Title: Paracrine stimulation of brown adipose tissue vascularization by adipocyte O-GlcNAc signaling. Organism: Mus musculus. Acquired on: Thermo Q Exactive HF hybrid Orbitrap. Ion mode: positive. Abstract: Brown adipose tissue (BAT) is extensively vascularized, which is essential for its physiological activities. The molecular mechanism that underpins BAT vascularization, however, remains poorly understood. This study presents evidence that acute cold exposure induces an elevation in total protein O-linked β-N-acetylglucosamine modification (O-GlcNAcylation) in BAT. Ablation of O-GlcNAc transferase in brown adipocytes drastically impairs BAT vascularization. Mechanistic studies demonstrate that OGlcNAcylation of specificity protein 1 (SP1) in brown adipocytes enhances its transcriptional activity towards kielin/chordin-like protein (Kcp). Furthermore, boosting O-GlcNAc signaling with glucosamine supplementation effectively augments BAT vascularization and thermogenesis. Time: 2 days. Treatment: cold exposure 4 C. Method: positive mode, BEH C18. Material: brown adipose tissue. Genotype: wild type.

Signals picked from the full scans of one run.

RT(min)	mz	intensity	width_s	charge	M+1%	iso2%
11.22	762.5042	4.1e5	3	1	45	-
11.22	397.7244	3.4e5	3	2	45	-
11.22	128.0707	3.3e5	8	-	-	-
11.23	161.0123	3.9e6	3	-	-	-
11.23	120.9795	7.2e5	45	-	-	-
11.24	744.5543	8.1e5	3	1	38	-
11.24	134.1177	5.0e6	6	-	-	-
11.24	131.9616	4.6e6	64	-	-	-
11.24	101.0085	4.3e6	19	-	-	-
11.24	304.2610	1.4e6	6	1	18	-
11.24	125.9864	9.4e5	12	-	-	-
11.24	431.3889	7.5e5	3	1	35	-
11.24	165.0912	6.3e5	3	-	-	-
11.24	429.3729	5.4e5	3	-	-	-
11.24	430.3815	4.3e5	2	-	-	-
11.25	360.3237	5.5e5	5	1	25	-
11.25	352.2457	4.5e5	5	-	-	-
11.26	161.0123	4.3e6	5	-	-	-
11.29	806.5697	4.3e6	4	1	56	21
11.29	422.7620	1.7e6	4	2	44	-
11.29	828.5521	1.2e6	3	1	57	17
11.29	430.7481	6.0e5	3	2	44	-
11.30	371.2645	1.7e6	3	2	32	-
11.30	725.5572	5.7e5	3	1	47	-
11.30	379.2501	4.5e5	3	2	36	-
11.31	703.5748	3.0e6	4	1	41	11
11.33	86.9529	4.4e5	12	-	-	-
11.34	141.9588	5.1e6	9	-	-	-
11.34	134.1177	4.4e6	9	-	-	-
11.34	764.5221	4.0e6	3	1	47	13
11.34	401.7384	2.1e6	3	2	45	-
11.34	786.5046	7.6e5	3	1	42	-
11.34	409.7243	4.7e5	4	2	52	-
11.34	409.2262	3.4e5	4	-	-	-
11.35	663.4543	3.2e6	3	1	48	11
11.35	685.4354	1.4e6	4	1	54	11
11.35	832.5860	1.1e6	3	1	54	16
11.35	680.4800	3.4e5	4	1	52	-
11.36	732.5543	1.8e6	4	1	44	11
11.37	385.7541	4.8e5	3	2	45	-
11.40	790.5381	3.5e6	4	1	49	13
11.40	414.7463	1.7e6	4	2	47	-
11.40	812.5205	5.6e5	4	1	51	14
11.40	422.7322	5.0e5	4	2	47	-
11.40	406.7576	3.5e5	3	2	52	-
11.42	410.7619	2.1e6	4	2	44	-
11.42	804.5517	1.3e6	5	1	51	13
11.42	418.7480	6.3e5	4	2	47	-
11.42	402.7731	4.0e5	3	2	47	-
11.42	418.2496	4.0e5	4	-	-	-
11.45	762.5043	3.5e5	3	-	-	-
11.46	161.0123	4.0e6	3	-	-	-
11.46	740.5231	1.4e6	3	1	44	-
11.46	125.9864	9.0e5	12	-	-	-
11.46	389.7384	8.9e5	3	2	33	-
11.47	808.5854	1.3e6	3	1	51	14
11.50	780.5511	4.1e6	5	1	40	10
11.50	369.3516	3.0e6	3	1	26	4
11.50	777.5430	7.4e5	5	2	96	-
11.50	785.5305	3.4e5	4	2	92	-
11.51	406.7479	2.2e6	5	2	50	-
11.51	390.7731	1.5e6	5	2	63	-
11.51	406.2496	1.3e6	5	-	-	-
11.51	84.2840	1.1e6	4	-	-	-
11.51	84.2849	5.2e5	4	-	-	-
11.51	84.3955	4.8e5	4	-	-	-
11.51	769.5603	4.5e5	3	2	110	-
11.53	402.7462	3.7e5	5	2	45	-
11.53	766.5377	1.0e6	5	1	50	17
11.55	716.5226	1.3e6	4	1	39	10
11.55	377.7383	6.9e5	3	2	37	-
11.57	411.7697	3.5e6	4	2	49	-
11.57	806.5673	2.1e6	4	1	45	10
11.57	419.7557	1.0e6	3	2	53	-
11.57	403.7809	6.3e5	5	2	63	-
11.57	419.2576	6.0e5	3	-	-	-
11.58	748.5270	1.2e6	4	1	47	11
11.59	393.7409	4.9e5	5	2	48	-
11.60	141.9588	4.5e6	9	-	-	-
11.61	161.0123	3.9e6	6	-	-	-
11.62	742.5387	3.2e6	3	1	44	11
11.62	390.7462	1.6e6	4	2	50	-
11.62	134.9966	1.5e6	32	-	-	-
11.62	125.9864	8.9e5	3	-	-	-
11.62	764.5202	6.8e5	3	1	46	-
11.62	398.2340	3.7e5	3	-	-	-
11.63	808.5859	1.6e6	3	1	55	-
11.63	398.7322	4.6e5	4	2	48	-
11.63	423.7699	4.3e5	3	2	38	-
11.63	830.5680	3.8e5	4	1	55	-
11.66	141.9588	4.7e6	2	-	-	-
11.66	161.0123	4.5e6	3	-	-	-
11.66	766.5742	7.8e5	4	1	46	-
11.66	792.5904	4.8e5	5	1	63	-
11.66	774.5432	4.8e5	5	1	50	-
11.66	158.0967	4.6e5	180	-	-	-
11.68	587.4652	6.4e5	3	1	41	-
11.68	766.5384	3.8e5	4	1	62	-
11.69	810.6014	6.6e5	6	1	45	-
11.72	134.9966	1.5e6	24	-	-	-
11.72	724.5279	1.4e6	4	1	41	10
11.72	381.7409	8.2e5	4	2	56	-
11.73	131.9616	4.8e6	13	-	-	-
11.73	161.0123	4.6e6	4	-	-	-
11.74	128.0707	3.6e5	5	-	-	-
11.75	134.1177	5.1e6	24	-	-	-
11.75	304.2610	1.3e6	17	1	20	-
11.75	338.3417	1.2e6	18	1	25	-
11.75	256.2636	8.2e5	33	1	20	-
11.75	352.2458	4.6e5	15	1	21	-
11.75	240.1571	4.1e5	30	-	-	-
11.76	282.2791	3.3e6	34	1	20	-
11.76	613.4803	1.4e6	4	1	41	10
11.76	172.1334	9.3e5	34	-	-	-
11.76	301.1410	9.3e5	34	-	-	-
11.76	347.1253	8.7e5	33	1	24	-
11.76	608.5259	6.0e5	5	1	47	-
11.76	242.2116	4.3e5	35	-	-	-
11.77	360.3237	5.4e5	14	1	27	-
11.77	280.2635	5.2e5	34	-	-	-
11.77	256.0403	3.9e5	17	-	-	-
11.77	296.2194	3.3e5	20	-	-	-
11.78	742.5753	8.6e5	3	1	49	-
11.78	390.7645	3.8e5	4	2	49	-
11.78	764.5562	3.3e5	3	-	-	-
11.79	750.5429	4.9e5	5	1	46	-
11.79	768.5901	4.5e5	5	1	55	-
11.79	394.7488	3.9e5	5	2	35	-
11.80	537.3960	3.7e5	5	1	28	-
11.82	772.5850	1.7e6	5	1	49	10
11.82	405.7698	8.9e5	3	2	45	-
11.82	794.5675	5.4e5	3	1	50	-
11.82	128.0707	3.7e5	2	-	-	-
11.83	141.9588	4.7e6	6	-	-	-
11.84	369.7409	4.0e5	3	-	-	-
11.84	700.5276	3.8e5	3	1	39	-
11.85	101.0085	4.6e6	40	-	-	-
11.85	537.5364	2.8e6	4	1	33	5
11.85	559.5176	2.2e6	4	1	33	7
11.85	125.9864	9.4e5	29	-	-	-
11.87	128.0707	3.5e5	4	-	-	-
11.88	161.0123	4.8e6	11	-	-	-
11.88	834.6015	4.1e6	5	1	52	13
11.88	436.7777	1.8e6	4	2	45	-
11.88	856.5825	1.2e6	5	1	56	15
11.88	444.7639	4.4e5	5	2	60	-
11.92	141.9588	4.4e6	19	-	-	-
11.92	328.2340	3.9e5	4	2	46	-
11.93	639.4962	1.6e6	3	1	41	12
11.93	634.5408	1.3e6	3	1	43	9
11.93	744.5909	9.9e5	5	1	45	-
11.93	386.7618	7.3e5	4	2	41	-
11.93	756.5509	5.2e5	4	1	43	-
11.93	87.0821	4.3e5	10	-	-	-
11.93	128.0707	3.3e5	2	-	-	-
11.94	131.9616	4.9e6	25	-	-	-
11.94	734.5699	3.1e6	3	1	42	11
11.94	731.6068	5.5e5	3	1	44	-
11.95	792.5539	3.2e6	4	1	50	15
11.95	814.5363	6.9e5	4	1	50	-
11.96	415.7541	2.0e6	4	2	50	-
11.96	423.7403	4.4e5	4	2	57	-
11.99	782.5670	1.9e6	3	1	48	11
11.99	407.7558	7.0e5	4	2	47	-
11.99	391.7809	5.3e5	4	2	62	-
11.99	84.5080	3.7e5	3	-	-	-
12.00	399.7697	2.8e6	4	2	49	-
12.00	407.2575	4.2e5	4	-	-	-
12.05	424.7777	2.4e6	4	2	48	-
12.05	832.5835	1.5e6	5	1	44	-
12.05	130.1592	8.9e5	186	-	-	-
12.05	432.7637	7.7e5	4	2	48	-
12.05	432.2655	4.9e5	4	-	-	-
12.05	416.7889	3.6e5	4	2	65	-
12.09	161.0123	4.3e6	5	-	-	-
12.11	768.5534	3.0e6	4	1	45	12
12.11	403.7541	1.6e6	4	2	50	-
12.11	790.5357	5.8e5	4	1	44	-
12.11	411.7400	4.0e5	4	2	63	-
12.12	836.6159	3.5e5	4	1	61	-
12.13	128.0707	3.4e5	9	-	-	-
12.16	87.3986	1.0e6	3	-	-	-
12.17	420.7636	1.7e6	6	2	54	-
12.17	87.5101	5.0e5	6	-	-	-
12.17	813.5621	4.2e5	5	1	61	-
12.19	808.5828	3.9e6	6	1	46	11
12.19	404.7888	1.4e6	5	2	58	-
12.19	87.3987	1.2e6	4	-	-	-
12.19	420.2654	1.1e6	6	-	-	-
12.19	805.5745	8.2e5	5	2	98	-
12.19	797.5916	6.6e5	5	2	97	-
12.19	87.3995	6.2e5	3	-	-	-
12.20	141.9588	3.6e6	3	-	-	-
12.22	134.9966	1.6e6	21	-	-	-
12.24	132.9584	4.9e6	5	-	-	-
12.24	131.9616	4.7e6	6	-	-	-
12.24	161.0123	4.1e6	6	-	-	-
12.24	141.9588	4.0e6	2	-	-	-
12.24	150.1127	3.5e6	6	-	-	-
12.26	100.1122	2.6e6	174	-	-	-
12.26	744.5543	2.5e6	5	1	48	12
12.26	391.7540	1.3e6	5	2	41	-
12.26	766.5354	4.9e5	4	1	55	-
12.27	161.0123	4.9e6	3	-	-	-
12.27	101.0085	4.6e6	9	-	-	-
12.27	73.0660	3.3e5	8	-	-	-
12.28	132.9584	5.2e6	4	-	-	-
12.28	141.9588	4.3e6	3	-	-	-
12.28	776.5590	4.2e5	5	1	51	-
12.33	279.1016	1.3e6	39	-	-	-
12.33	172.1334	9.6e5	23	-	-	-
12.34	282.2791	3.6e6	24	-	-	-
12.34	338.3417	1.4e6	22	1	26	-
12.34	256.2636	9.9e5	22	-	-	-
12.34	347.1253	9.8e5	28	1	23	-
12.34	360.3236	7.3e5	25	1	22	-
12.34	256.0403	4.7e5	32	-	-	-
12.35	115.0368	9.9e5	25	-	-	-
12.35	116.1072	7.0e5	172	-	-	-
12.35	352.2458	5.3e5	21	1	23	-
12.35	284.2947	3.6e5	21	-	-	-
12.36	304.2610	1.6e6	25	1	23	-
12.36	296.2194	4.5e5	28	-	-	-
12.36	127.0731	4.0e5	31	-	-	-
12.36	228.1208	3.7e5	24	-	-	-
12.37	172.0946	3.2e6	21	-	-	-
12.37	183.1359	3.9e5	25	-	-	-
12.37	278.2454	3.5e5	30	-	-	-
12.38	145.0473	5.9e5	25	-	-	-
12.38	98.0966	4.5e5	25	-	-	-
12.40	241.1775	4.7e5	24	-	-	-
12.40	128.0707	3.8e5	12	-	-	-
12.41	141.0313	7.0e5	170	-	-	-
12.42	812.6168	2.1e6	4	1	50	13
12.42	425.7856	8.8e5	5	2	43	-
12.42	316.2340	7.2e5	5	2	32	-
12.42	313.2737	6.1e5	5	1	26	-
12.42	834.5991	5.8e5	4	1	62	-
12.43	615.4958	4.1e6	5	1	42	8
12.43	610.5405	2.3e6	4	1	37	11
12.43	631.4701	4.1e5	5	1	41	-
12.44	242.2116	5.2e5	21	-	-	-
12.48	173.0787	9.4e5	31	-	-	-
12.49	301.1410	1.1e6	32	-	-	-
12.50	157.0838	5.5e5	28	-	-	-
12.51	186.1491	6.5e5	23	-	-	-
12.51	102.0915	4.8e5	175	-	-	-
12.52	636.5564	4.2e6	5	1	40	9
12.52	329.2418	1.3e6	5	2	38	-
12.52	619.5297	6.6e5	4	1	39	-
12.52	280.2635	5.3e5	24	-	-	-
12.52	337.2737	4.2e5	5	1	22	-
12.52	339.2892	3.5e5	5	-	-	-
12.53	657.4860	6.3e5	6	1	39	-
12.54	134.9966	1.4e6	3	-	-	-
12.57	125.9864	1.7e6	23	-	-	-
12.58	149.0124	3.8e6	27	-	-	-
12.58	145.0348	1.2e6	25	1	11	-
12.59	177.0073	5.2e6	4	-	-	-
12.59	119.0191	3.3e6	24	1	12	-
12.59	161.0297	6.0e5	27	-	-	-
12.60	151.0453	4.9e5	8	-	-	-
12.61	191.9827	6.3e5	19	-	-	-
12.61	131.0018	6.2e5	12	-	-	-
12.61	129.9811	6.2e5	2	-	-	-
12.61	291.1115	4.8e6	8	1	13	-
12.61	179.0229	3.0e6	9	-	-	-
12.61	146.9967	2.5e6	6	-	-	-
12.61	419.7855	1.9e6	4	2	41	-
12.61	102.0093	1.2e6	9	-	-	-
12.61	159.9565	1.2e6	6	-	-	-
12.61	158.9725	9.3e5	6	-	-	-
12.61	117.9458	7.3e5	6	-	-	-
12.61	110.0089	5.3e5	7	-	-	-
12.61	366.2316	4.9e5	9	-	-	-
12.61	129.0035	4.9e5	7	-	-	-
12.61	292.6185	4.0e5	6	-	-	-
12.61	142.0351	3.9e5	10	-	-	-
12.61	474.8340	3.5e5	4	-	-	-
12.62	203.0594	3.5e6	6	1	9	-
12.62	149.9722	3.5e6	7	-	-	-
12.62	232.9283	1.9e6	5	-	-	-
12.62	247.9037	1.6e6	4	-	-	-
12.62	172.9881	1.6e6	6	-	-	-
12.62	143.9970	1.3e6	6	-	-	-
12.62	194.1155	9.6e5	7	-	-	-
12.62	344.8754	9.4e5	5	-	-	-
12.62	167.0229	9.3e5	6	-	-	-
12.62	87.9716	9.3e5	7	-	-	-
12.62	132.9029	8.7e5	7	-	-	-
12.62	218.9107	5.9e5	4	-	-	-
12.62	175.0281	5.7e5	7	-	-	-
12.62	121.0166	5.1e5	27	-	-	-
12.62	198.9404	4.9e5	4	-	-	-
12.62	98.9755	4.8e5	7	-	-	-
12.62	188.9186	4.7e5	5	-	-	-
12.62	186.0086	4.4e5	7	-	-	-
12.62	88.5152	4.3e5	7	-	-	-
12.62	87.9560	4.3e5	5	-	-	-
12.62	219.0542	3.8e5	11	-	-	-
12.62	247.0854	3.8e5	10	-	-	-
12.62	235.0855	3.5e5	7	-	-	-
12.62	304.6184	3.4e5	8	-	-	-
12.62	231.0905	3.3e5	9	-	-	-
12.62	218.0347	3.3e5	7	-	-	-
12.63	158.0127	2.3e6	6	-	-	-
12.63	246.9439	2.0e6	5	-	-	-
12.63	261.9193	1.8e6	5	-	-	-
12.63	162.9916	1.8e6	6	-	-	-
12.63	171.0331	1.7e6	6	-	-	-
12.63	70.9806	1.4e6	6	-	-	-
12.63	96.9720	1.4e6	6	-	-	-
12.63	157.0175	1.3e6	6	-	-	-
12.63	128.9640	9.1e5	4	-	-	-
12.63	228.8948	8.4e5	5	-	-	-
12.63	180.9019	7.1e5	8	-	-	-
12.63	277.8916	6.8e5	5	-	-	-
12.63	245.8655	6.2e5	3	-	-	-
12.63	240.1571	6.1e5	32	-	-	-
12.63	124.9761	4.3e5	5	-	-	-
12.63	207.0544	4.2e5	7	-	-	-
12.63	247.9291	4.1e5	6	-	-	-
12.63	279.9299	4.0e5	4	-	-	-
12.63	171.9929	4.0e5	7	-	-	-
12.63	95.9736	3.9e5	16	-	-	-
12.63	280.9267	3.3e5	5	-	-	-
12.64	191.0230	4.8e6	6	1	7	-
12.64	189.0437	3.6e6	6	1	7	-
12.64	262.9162	3.2e6	5	-	-	-
12.64	192.0087	9.6e5	15	-	-	-
12.64	181.9032	9.4e5	9	-	-	-
12.64	217.0750	8.6e5	7	-	-	-
12.64	383.7567	7.5e5	5	2	42	-
12.64	92.9498	6.9e5	6	-	-	-
12.64	221.0698	6.8e5	6	-	-	-
12.64	130.9653	6.7e5	6	-	-	-
12.64	153.0053	5.8e5	6	-	-	-
12.64	246.8624	5.2e5	7	-	-	-
12.64	138.9896	4.3e5	6	-	-	-
12.64	204.0192	3.9e5	6	-	-	-
12.64	146.0031	3.7e5	14	-	-	-
12.64	363.0994	3.6e5	6	-	-	-
12.64	372.1052	3.6e5	5	-	-	-
12.64	152.9473	3.6e5	8	-	-	-
12.65	159.9694	3.2e6	36	-	-	-
12.65	248.9006	3.0e6	5	-	-	-
12.65	160.1811	2.9e6	10	1	9	-
12.65	130.9632	2.8e6	20	-	-	-
12.65	102.1279	1.3e6	11	-	-	-
12.65	133.9589	1.2e6	20	-	-	-
12.65	96.9378	1.1e6	15	-	-	-
12.65	100.9320	9.5e5	17	-	-	-
12.65	209.0335	6.4e5	7	-	-	-
12.65	76.9533	5.7e5	17	-	-	-
12.65	179.9030	5.6e5	9	-	-	-
12.65	185.0488	5.6e5	5	-	-	-
12.65	187.0055	3.8e5	16	-	-	-
12.65	319.1944	3.3e5	11	-	-	-
12.66	88.9685	5.1e6	22	-	-	-
12.66	139.9635	2.0e6	17	-	-	-
12.66	142.9593	8.9e5	16	-	-	-
12.66	182.9854	8.2e5	17	-	-	-
12.66	146.1654	8.0e5	7	-	-	-
12.66	280.6185	7.4e5	9	2	25	-
12.66	170.9781	7.3e5	16	-	-	-
12.66	101.9647	6.8e5	16	-	-	-
12.66	116.9892	6.5e5	4	-	-	-
12.66	186.9812	6.3e5	17	-	-	-
12.66	250.1778	4.0e5	10	-	-	-
12.66	144.9570	3.9e5	8	-	-	-
12.66	320.2350	3.9e5	6	-	-	-
12.66	162.9538	3.8e5	14	-	-	-
12.66	278.8885	3.5e5	8	-	-	-
12.66	234.8860	3.3e5	3	-	-	-
12.67	159.9824	5.2e6	15	1	4	4
12.67	106.9639	5.2e6	17	-	-	-
12.67	127.9795	5.1e6	21	1	3	67
12.67	177.9809	3.6e6	15	-	-	-
12.67	86.9529	3.2e6	23	-	-	-
12.67	122.9750	3.0e6	11	-	-	-
12.67	116.9483	3.0e6	15	-	-	-
12.67	587.5492	2.0e6	5	1	35	-
12.67	89.9612	2.0e6	15	-	-	-
12.67	121.9874	1.8e6	10	-	-	-
12.67	193.0387	1.7e6	11	-	-	-
12.67	302.2604	1.5e6	4	2	34	-
12.67	127.9643	1.5e6	16	-	-	-
12.67	184.9858	1.4e6	16	-	-	-
12.67	103.0069	1.1e6	4	-	-	-
12.67	90.9487	1.1e6	3	-	-	-
12.67	138.9519	1.0e6	16	-	-	-
12.67	163.9652	1.0e6	17	-	-	-
12.67	91.9566	9.4e5	15	-	-	-
12.67	120.9594	7.0e5	16	-	-	-
12.67	123.9829	6.7e5	9	-	-	-
12.67	162.9894	6.6e5	18	-	-	-
12.67	129.9598	6.2e5	16	-	-	-
12.67	194.1179	6.1e5	11	-	-	-
12.67	603.5234	5.8e5	5	1	41	-
12.67	179.9784	5.2e5	16	-	-	-
